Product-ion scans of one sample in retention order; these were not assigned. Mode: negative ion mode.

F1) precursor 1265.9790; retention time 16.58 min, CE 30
66.0204;56
69.9593;61
98.0393;62
167.2004;72
323.2867;80
377.3402;80
595.3619;88
1055.0811;100

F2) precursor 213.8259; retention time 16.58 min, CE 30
55.3448;74
55.9287;82
57.1155;73
66.7238;79
70.6531;77
73.8465;91
77.9004;83
93.0149;89
111.2987;88
151.4330;90
170.4159;100

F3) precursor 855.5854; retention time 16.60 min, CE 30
255.2316;100
256.2359;42
281.2492;59
303.2336;51
304.2365;51
329.2490;40
330.2526;93
331.2566;33
348.2696;29
795.5630;39

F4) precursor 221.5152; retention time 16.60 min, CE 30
68.9464;95
77.0312;76
213.8966;100

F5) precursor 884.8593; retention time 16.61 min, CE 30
78.9591;11
96.9698;2
152.9957;24
223.0009;15
241.0120;61
259.0227;4
259.2427;6
283.2644;100
297.0385;7
303.2330;79
315.0479;2
419.2558;18
581.3112;14
599.3125;3

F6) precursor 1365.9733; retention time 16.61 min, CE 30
91.8063;75
121.5224;83
348.4677;82
428.5116;90
538.2570;100
732.0003;98

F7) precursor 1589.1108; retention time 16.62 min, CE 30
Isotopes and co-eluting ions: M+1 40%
52.3469;42
54.7305;43
76.0130;46
91.8064;100
96.5841;45
99.0702;50
103.0738;43
109.5716;47
119.9981;43
125.2898;43
171.5471;53
178.3540;50
281.1738;48
283.2676;81
287.8535;54
485.7359;56
849.0492;68
1441.2319;61

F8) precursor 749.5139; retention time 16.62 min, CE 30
78.9590;94
168.0430;98
169.0471;7
178.8490;5
281.2497;9
303.2339;12
365.8473;6
688.5501;53
689.5537;100

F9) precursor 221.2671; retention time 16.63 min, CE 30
61.2124;69
64.4284;70
72.6292;75
73.7335;68
80.4879;75
103.4691;100
118.4402;100
118.5937;78
125.9612;81

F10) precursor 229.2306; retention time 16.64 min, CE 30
52.0106;66
99.0088;100
112.9859;92
118.0970;69

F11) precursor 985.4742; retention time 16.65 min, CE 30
78.9589;76
91.8100;100
104.4195;39
119.3480;41
124.6068;46
180.3973;40
180.8993;49
262.6638;39

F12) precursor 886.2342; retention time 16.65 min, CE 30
59.0134;6
78.9590;33
96.9695;12
152.9957;24
223.0014;12
241.0117;59
242.0148;3
259.0211;6
259.2429;5
283.2642;100
283.2955;4
284.2667;18
297.0392;5
303.2330;49
304.2362;10
315.0469;2
419.2563;7
420.2607;3
581.3078;6

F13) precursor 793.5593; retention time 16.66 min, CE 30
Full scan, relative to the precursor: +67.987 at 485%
138.9246;79
164.0097;82
169.9860;98
542.7846;100
599.7433;87

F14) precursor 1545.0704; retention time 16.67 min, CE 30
68.1176;12
91.8076;32
125.9213;13
132.3955;14
255.2340;100
256.2138;15
283.2421;16
327.2331;35
352.2684;18
360.6010;15
424.7839;17
636.1387;16
641.0552;15
738.0913;17
754.5424;17
762.5123;25
763.5023;32
1436.2238;19

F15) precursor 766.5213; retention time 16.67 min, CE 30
57.9566;3
59.0135;3
168.0437;6
204.1205;4
255.2330;61
280.2372;4
303.2335;100
305.2476;5
306.2518;5
324.2078;4
766.5305;23

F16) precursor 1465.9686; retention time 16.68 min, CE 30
70.9221;65
390.7608;73
706.4948;95
780.3835;100
951.3373;79
1276.2177;98
1388.5941;83

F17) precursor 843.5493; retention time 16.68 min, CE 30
61.9880;100
80.0873;4
255.2331;12
303.2328;22
329.2492;10
369.2393;6
793.5536;8

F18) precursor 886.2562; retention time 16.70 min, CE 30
59.0135;3
78.9590;35
96.9695;12
152.9960;30
223.0009;20
241.0119;67
259.0237;4
259.2417;4
283.2643;100
284.2682;31
297.0385;4
303.2332;59
304.2358;16
315.0485;2
419.2583;10
420.2631;3
581.3080;9
599.3195;3

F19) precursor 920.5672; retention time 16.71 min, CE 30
55.9425;6
94.8681;7
112.9856;100
523.5679;8
535.3118;10
639.2367;8

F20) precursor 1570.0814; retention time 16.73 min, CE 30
52.1992;5
60.7171;6
91.8046;7
91.8096;14
140.0116;10
181.9024;7
193.0138;7
255.2329;100
283.2434;30
327.2327;68
342.5548;7
452.2795;9
596.6052;8
739.2670;8
743.3647;8
762.5020;39
1566.8693;8

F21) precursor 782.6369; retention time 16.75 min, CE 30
64.0603;3
78.9590;57
106.0617;3
142.9999;3
168.0432;74
384.2631;3
722.6162;100

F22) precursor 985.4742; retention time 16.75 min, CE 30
58.0436;50
78.9589;100
148.0019;57
277.9638;68

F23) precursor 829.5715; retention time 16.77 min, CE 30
54.0044;5
59.0134;6
78.9589;6
255.2333;85
256.2365;52
257.2395;26
261.1005;6
303.2331;67
304.2367;100
305.2396;55
306.2415;10
327.2337;30
632.7274;7
762.5164;8
768.5385;13
769.5462;62

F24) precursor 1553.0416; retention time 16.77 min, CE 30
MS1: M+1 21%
52.5781;12
54.1510;13
57.3101;14
57.3519;15
59.6992;15
64.6532;15
66.5921;15
72.3425;14
132.4950;16
140.0117;17
170.2704;16
218.3507;20
219.6702;16
252.5059;18
255.2329;100
261.9280;17
281.2497;78
283.2417;62
327.2342;97
328.2346;20
567.4553;17
969.4874;19

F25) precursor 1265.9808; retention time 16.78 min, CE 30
65.9432;66
92.9955;65
117.0379;70
191.1716;72
325.7617;80
524.8508;88
640.5316;78
912.6298;100
1086.3346;100

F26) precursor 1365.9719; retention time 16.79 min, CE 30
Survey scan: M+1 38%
51.9745;71
76.8892;64
88.0737;62
103.9480;66
235.2901;69
667.7549;100
827.6571;80
853.2322;85
865.3194;77
1180.1389;91

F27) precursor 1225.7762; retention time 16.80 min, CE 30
72.0353;46
83.1082;44
87.0086;100
290.0871;84
376.1356;53
510.2822;41
540.2970;45
553.3409;43
564.8989;47
849.0612;70
919.1351;59
1051.4259;52

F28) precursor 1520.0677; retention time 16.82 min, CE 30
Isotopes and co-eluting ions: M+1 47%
56.5146;10
121.0464;12
144.7822;13
180.1038;13
234.2319;12
238.9493;13
255.2332;100
283.2415;20
298.6818;14
307.7452;14
327.2341;66
498.6471;13
762.5069;50
779.8444;15

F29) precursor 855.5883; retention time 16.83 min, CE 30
59.0134;15
64.0467;13
107.0215;15
122.9683;16
152.9940;16
168.0433;23
255.2336;31
256.2362;66
274.7845;17
281.2488;92
282.2516;32
283.2580;21
303.2336;58
304.2363;100
305.2388;69
329.2476;24
330.2523;35
489.7845;19
521.5263;17
795.5631;64
798.3159;21

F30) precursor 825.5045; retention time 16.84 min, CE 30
78.9589;3
168.0429;5
224.0701;3
255.2331;87
259.2433;5
283.2424;3
303.2331;100
327.2346;5
480.3096;6
574.3109;2
766.5380;39
814.5176;3

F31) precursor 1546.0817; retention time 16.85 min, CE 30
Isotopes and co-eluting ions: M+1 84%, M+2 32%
51.3132;3
51.9147;3
56.2705;4
61.6842;4
91.8077;20
140.0120;8
154.8660;4
196.0380;6
252.9828;6
255.2336;8
281.2487;100
283.2436;29
327.2335;68
478.2896;7
509.2902;5
513.1771;5
574.7130;5
788.5206;45
1044.3027;7
1149.3582;7

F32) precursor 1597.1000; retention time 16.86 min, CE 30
52.0878;22
58.9311;19
98.4042;21
126.2928;25
281.2488;97
285.1833;25
318.5948;26
327.2332;100
356.8908;28
369.3369;25
757.1022;29
808.4680;26

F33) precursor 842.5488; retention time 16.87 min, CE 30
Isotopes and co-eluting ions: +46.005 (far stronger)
73.8774;22
114.0322;24
255.2331;100
281.2492;32
303.2300;46
329.2497;38
492.1119;27
509.4450;29

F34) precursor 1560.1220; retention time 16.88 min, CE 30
91.8070;9
168.0441;3
224.0698;2
255.2331;50
279.2332;100
280.2355;2
363.6295;2
480.3138;2
742.5406;37
1534.9456;3

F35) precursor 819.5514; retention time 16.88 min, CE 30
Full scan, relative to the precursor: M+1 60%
61.9881;100
230.1451;2
279.2331;6
281.2508;3
413.1317;3
458.2621;3

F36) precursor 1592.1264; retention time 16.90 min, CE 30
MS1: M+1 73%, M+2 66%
78.9589;7
79.3400;5
80.0893;4
89.3455;5
91.2053;6
91.8090;12
152.9957;9
255.2328;35
279.2329;100
283.2668;9
299.5197;6
327.2329;32
464.3148;10
482.8165;6
576.4931;7
638.3708;6
742.5364;29
774.5407;38
1216.8951;6

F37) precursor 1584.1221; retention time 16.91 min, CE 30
60.7378;12
62.9466;16
75.5204;13
85.8559;13
90.6708;14
118.0081;16
133.3520;17
175.4619;14
255.2336;28
271.9003;16
279.2320;100
303.2329;30
345.7439;21
752.7803;21
1168.2363;20

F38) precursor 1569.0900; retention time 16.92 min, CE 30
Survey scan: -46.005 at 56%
60.1694;3
67.2061;4
75.2987;4
75.8092;4
78.9589;23
79.4852;4
91.8089;18
95.4368;4
102.9837;4
111.0869;4
152.9956;53
207.2318;4
283.2645;100
284.2679;24
303.2340;9
419.2573;10
546.1926;5
585.2589;5
810.5095;7

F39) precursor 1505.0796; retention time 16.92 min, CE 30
57.3123;3
57.8098;3
73.6503;3
78.9593;4
91.7163;3
97.8086;3
126.4574;3
139.0814;3
152.9950;3
157.6833;4
162.5979;4
199.3295;3
238.5186;4
254.9196;3
255.2329;35
256.2375;7
273.7250;5
281.2489;100
282.2520;21
461.7872;4
590.3416;4
606.9424;4
659.6736;4
700.4401;4
747.5187;26
748.5211;18
778.6075;4
975.7396;4
1136.3759;4
1154.5634;4
1315.0657;5
1444.7577;4

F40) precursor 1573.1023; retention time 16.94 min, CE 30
67.4887;14
68.7978;16
72.0057;15
87.3987;15
90.8900;16
108.5599;16
125.5628;15
134.0171;19
166.3062;17
193.4657;19
196.6691;17
220.4062;20
221.2334;17
232.0032;19
281.2481;100
285.9935;18
327.2348;33
463.8191;19
818.7707;20
850.9314;23
994.2042;21
1161.9755;27

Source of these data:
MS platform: Thermo Q Exactive Orbitrap
Method: negative mode
Run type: pooled QC
Sample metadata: chromatography: Reversed phase; Imtakt Cadenza CD-C18 (150 x 2.1mm, 3um); treatment: High Fat Diet; sample source: Heart
Study: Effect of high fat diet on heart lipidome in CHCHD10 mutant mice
